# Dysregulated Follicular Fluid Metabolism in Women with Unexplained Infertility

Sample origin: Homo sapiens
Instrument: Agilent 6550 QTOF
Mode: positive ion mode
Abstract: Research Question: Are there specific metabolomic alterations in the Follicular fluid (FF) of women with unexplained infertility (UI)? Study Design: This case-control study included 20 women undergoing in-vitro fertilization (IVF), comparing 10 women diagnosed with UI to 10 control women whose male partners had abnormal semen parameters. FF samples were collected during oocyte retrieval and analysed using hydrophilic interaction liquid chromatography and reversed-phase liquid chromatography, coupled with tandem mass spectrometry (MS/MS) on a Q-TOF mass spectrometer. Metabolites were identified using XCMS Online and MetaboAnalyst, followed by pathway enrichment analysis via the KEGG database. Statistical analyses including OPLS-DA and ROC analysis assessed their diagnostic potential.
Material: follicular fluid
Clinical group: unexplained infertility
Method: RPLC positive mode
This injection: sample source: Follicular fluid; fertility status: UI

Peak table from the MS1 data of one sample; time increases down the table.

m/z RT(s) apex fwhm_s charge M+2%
175.0355 64 9.5e4 11 - -
127.0236 64 8.7e4 10 1 15
177.0305 64 7.6e4 14 - -
143.0009 64 6.7e4 14 - -
185.0650 64 5.1e4 10 1 16
116.9944 64 4.6e4 11 - -
129.9931 64 3.0e4 14 - -
142.0471 64 2.8e4 8 - -
176.0359 64 2.3e4 11 - -
118.9915 64 2.3e4 14 - -
132.9721 64 2.2e4 14 - -
140.0548 64 2.0e4 19 - -
180.0198 64 2.0e4 14 - -
172.0568 64 1.4e4 11 - -
203.0520 67 7.8e5 10 - -
365.1039 67 2.7e5 10 - -
107.0441 67 1.5e4 10 - -
135.0022 71 5.2e4 10 - -
239.1049 74 1.1e5 12 1 5
131.1171 74 6.2e4 15 - -
175.1177 74 2.0e4 15 - -
139.0492 74 1.5e4 22 - -
130.0491 74 1.5e4 15 - -
132.0762 79 1.8e5 11 1 1
188.0694 79 3.3e4 29 1 -
114.0661 83 1.5e6 17 1 11
227.1237 83 3.1e4 13 1 -
150.1115 83 2.4e4 14 - -
132.1006 83 2.0e4 16 - -
186.0860 85 3.4e4 13 1 -
153.0648 88 6.6e4 21 1 -
121.0395 88 3.2e4 16 1 -
120.0804 91 1.6e5 17 1 -
166.0847 91 6.5e4 17 1 -
166.0713 91 3.8e4 17 - -
160.0960 91 3.5e4 15 1 -
103.0538 91 2.2e4 17 1 -
247.1061 91 1.9e4 21 1 -
159.0904 91 1.5e4 25 - -
134.1166 95 3.7e4 15 1 -
